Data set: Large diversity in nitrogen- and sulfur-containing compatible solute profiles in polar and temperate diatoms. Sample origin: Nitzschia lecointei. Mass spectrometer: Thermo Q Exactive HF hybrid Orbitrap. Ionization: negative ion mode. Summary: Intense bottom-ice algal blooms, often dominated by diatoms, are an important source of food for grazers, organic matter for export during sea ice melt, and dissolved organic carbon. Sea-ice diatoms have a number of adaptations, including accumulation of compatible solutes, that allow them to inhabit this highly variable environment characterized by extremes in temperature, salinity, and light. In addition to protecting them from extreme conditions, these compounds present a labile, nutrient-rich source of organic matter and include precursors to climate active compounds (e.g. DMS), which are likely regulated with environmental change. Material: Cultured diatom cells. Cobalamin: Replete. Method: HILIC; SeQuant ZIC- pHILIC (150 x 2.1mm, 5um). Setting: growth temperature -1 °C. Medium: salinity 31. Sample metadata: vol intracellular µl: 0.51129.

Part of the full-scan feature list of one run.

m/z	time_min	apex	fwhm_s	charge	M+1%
95.024	8.44	1.3e5	5	-	-
100.039	8.44	6.7e4	8	-	-
214.957	8.47	2.6e5	43	-	-
61.036	8.47	1.5e5	19	-	-
73.028	8.47	1.3e5	38	-	-
101.023	8.47	9.6e4	7	-	-
130.956	8.50	8.0e4	6	-	-
61.005	8.52	1.5e5	28	-	-
61.017	8.53	2.7e5	10	-	-
60.967	8.55	2.7e5	8	-	-
168.836	8.55	9.2e4	19	-	-
311.169	8.55	9.1e4	9	-	-
188.093	8.55	8.0e4	16	-	-
96.976	8.57	1.9e5	11	-	-
164.034	8.57	1.0e5	7	-	-
60.974	8.58	1.1e5	21	-	-
91.021	8.58	8.2e4	14	-	-
105.045	8.61	2.4e5	5	-	-
136.051	8.61	2.2e5	17	-	-
81.952	8.61	1.0e5	17	-	-
111.019	8.61	9.5e4	4	-	-
121.040	8.63	9.3e4	11	-	-
101.060	8.63	7.8e4	14	-	-
155.500	8.64	1.4e5	60	-	-
150.041	8.64	9.1e4	10	-	-
160.051	8.64	8.0e4	14	-	-
125.035	8.66	1.5e5	15	-	-
108.019	8.66	1.2e5	21	-	-
61.010	8.66	1.0e5	9	-	-
60.957	8.67	1.6e5	26	-	-
61.027	8.69	2.0e5	11	-	-
149.046	8.69	1.1e5	7	-	-
100.039	8.70	6.0e4	10	-	-
163.062	8.72	3.1e5	11	-	-
189.078	8.72	1.7e5	15	-	-
154.505	8.72	1.5e5	63	-	-
198.078	8.72	1.1e5	11	-	-
99.019	8.72	1.0e5	10	-	-
187.062	8.72	9.4e4	18	-	-
116.024	8.72	8.2e4	13	-	-
177.859	8.72	7.6e4	12	-	-
130.956	8.72	6.9e4	10	-	-
152.986	8.74	1.5e5	25	-	-
115.039	8.74	8.6e4	16	-	-
175.062	8.75	1.5e5	14	-	-
148.952	8.75	1.2e5	35	-	-
102.055	8.75	9.2e4	17	-	-
101.023	8.75	8.8e4	15	-	-
114.901	8.77	5.2e4	15	-	-
232.925	8.78	1.2e5	32	-	-
92.049	8.78	6.1e4	7	-	-
171.012	8.83	1.3e5	12	-	-
210.059	8.83	7.3e4	6	-	-
95.983	8.84	7.2e4	26	-	-
60.983	8.86	5.4e5	21	-	-
439.071	8.88	1.7e5	76	-	-
61.005	8.89	1.2e5	24	-	-
312.015	8.89	6.2e4	7	-	-
111.055	8.91	7.2e4	9	-	-
168.836	8.91	7.1e4	9	-	-
60.869	8.92	2.3e5	9	-	-
60.980	8.92	1.0e5	14	-	-
227.486	8.94	1.1e5	19	-	-
209.023	8.94	1.0e5	11	-	-
130.888	8.94	6.1e4	12	-	-
81.952	8.97	1.3e5	21	-	-
87.044	8.97	6.1e4	8	-	-
114.935	8.98	2.3e5	10	-	-
177.859	8.98	7.3e4	32	-	-
154.859	8.98	5.0e4	9	-	-
171.067	9.00	3.9e5	4	-	-
90.009	9.00	2.2e5	11	-	-
172.062	9.00	1.9e5	11	-	-
146.072	9.00	1.5e5	8	-	-
89.013	9.00	1.5e5	9	-	-
210.078	9.00	1.1e5	25	-	-
187.062	9.00	1.1e5	9	-	-
216.089	9.00	9.0e4	23	-	-
61.001	9.02	5.2e5	12	-	-
155.036	9.02	2.0e5	35	-	-
213.073	9.02	7.8e4	7	-	-
91.021	9.03	6.2e4	17	-	-
138.986	9.05	5.5e4	6	-	-
130.040	9.06	5.0e5	5	-	-
131.035	9.06	4.7e5	6	-	-
116.024	9.06	1.4e5	17	-	-
160.051	9.06	1.0e5	19	-	-
225.089	9.06	9.4e4	17	-	-
119.024	9.06	8.9e4	7	-	-
96.056	9.06	7.8e4	17	-	-
190.073	9.06	6.7e4	6	-	-
108.056	9.06	5.7e4	14	-	-
256.094	9.08	1.2e5	14	-	-
116.071	9.08	1.0e5	19	-	-
122.035	9.09	2.5e5	16	-	-
173.082	9.09	1.5e5	10	-	-
311.169	9.09	9.8e4	33	-	-
96.008	9.09	9.2e4	23	-	-
270.112	9.11	6.5e4	11	-	-
61.027	9.12	7.6e4	9	-	-
212.948	9.12	7.5e4	25	-	-
138.019	9.14	6.6e4	18	-	-
114.935	9.15	2.1e5	5	-	-
61.017	9.15	1.6e5	7	-	-
60.967	9.15	1.3e5	9	-	-
174.860	9.15	6.4e4	24	-	-
176.858	9.15	5.6e4	24	-	-
564.275	9.17	8.3e4	7	-	-
80.024	9.17	6.5e4	7	-	-
256.237	9.17	6.5e4	19	-	-
120.019	9.17	5.7e4	8	-	-
150.030	9.17	5.0e4	8	-	-
93.008	9.19	1.9e5	7	-	-
61.036	9.19	1.1e5	26	-	-
185.083	9.19	7.5e4	12	-	-
99.925	9.19	7.1e4	27	-	-
92.024	9.20	5.0e5	7	-	-
65.013	9.20	4.0e5	5	-	-
66.009	9.20	2.4e5	10	-	-
68.013	9.20	2.4e5	22	-	-
65.997	9.20	2.3e5	21	-	-
138.066	9.20	1.2e5	4	-	-
108.019	9.20	1.2e5	14	-	-
69.008	9.20	1.1e5	13	-	-
172.028	9.20	1.1e5	18	-	-
152.046	9.20	9.3e4	7	-	-
325.185	9.20	7.8e4	22	-	-
84.019	9.20	7.2e4	10	-	-
104.024	9.20	6.3e4	26	-	-
199.170	9.20	4.3e4	16	-	-
93.020	9.20	4.3e4	6	-	-
108.901	9.22	9.2e4	18	-	-
210.059	9.22	6.6e4	24	-	-
60.869	9.23	1.2e5	15	-	-
129.091	9.25	6.8e4	13	-	-
110.898	9.25	5.2e4	22	-	-
61.004	9.26	7.6e4	19	-	-
182.012	9.26	6.6e4	14	-	-
250.049	9.26	4.9e4	20	-	-
61.010	9.28	4.5e4	9	-	-
112.985	9.29	2.3e5	51	-	-
140.975	9.29	1.4e5	20	-	-
193.979	9.29	1.0e5	32	-	-
119.060	9.29	4.3e4	5	-	-
89.969	9.31	1.3e5	18	-	-
364.890	9.31	7.0e4	22	-	-
310.902	9.31	4.3e4	9	-	-
87.019	9.31	3.3e4	7	-	-
90.009	9.32	2.3e5	6	-	-
93.008	9.32	2.3e5	4	-	-
125.035	9.32	1.5e5	5	-	-
248.054	9.32	1.5e5	30	-	-
108.019	9.32	1.5e5	5	-	-
160.051	9.32	9.1e4	6	-	-
97.040	9.32	6.5e4	13	-	-
182.093	9.32	5.8e4	12	-	-
169.051	9.32	5.5e4	11	-	-
88.039	9.32	5.2e4	9	-	-
195.044	9.32	5.1e4	10	-	-
162.078	9.32	5.1e4	11	-	-
239.106	9.32	5.0e4	10	-	-
188.057	9.32	4.2e4	9	-	-
84.027	9.32	3.8e4	5	-	-
113.023	9.32	3.7e4	7	-	-
297.153	9.32	3.7e4	11	-	-
65.013	9.34	3.0e5	5	-	-
186.043	9.34	6.6e4	5	-	-
178.858	9.34	6.4e4	32	-	-
120.019	9.34	5.6e4	6	-	-
123.019	9.34	5.5e4	21	-	-
127.076	9.34	5.0e4	13	-	-
142.040	9.34	4.9e4	14	-	-
150.031	9.34	4.1e4	10	-	-
203.093	9.34	3.7e4	9	-	-
116.002	9.34	3.4e4	6	-	-
182.856	9.34	3.4e4	12	-	-
214.082	9.35	5.1e4	5	-	-
252.942	9.35	4.3e4	12	-	-
233.924	9.35	4.0e4	13	-	-
151.062	9.35	3.8e4	9	-	-
157.011	9.35	3.2e4	5	-	-
116.034	9.35	3.1e4	11	-	-
268.902	9.37	8.7e4	17	-	-
220.119	9.37	4.4e4	10	-	-
125.945	9.37	4.2e4	20	-	-
292.892	9.37	3.8e4	6	-	-
246.057	9.38	3.3e5	79	-	-
146.866	9.38	2.6e5	29	-	-
172.957	9.38	2.2e5	22	-	-
195.976	9.38	1.4e5	19	-	-
148.863	9.38	1.1e5	17	-	-
237.090	9.38	5.2e4	11	-	-
190.073	9.38	5.1e4	7	-	-
144.869	9.40	2.9e5	23	-	-
128.891	9.40	2.7e5	19	1	13
87.971	9.40	1.8e5	19	-	-
132.885	9.40	1.3e5	16	-	-
96.976	9.40	8.7e4	5	-	-
94.004	9.40	5.0e4	9	-	-
108.919	9.40	4.0e4	13	-	-
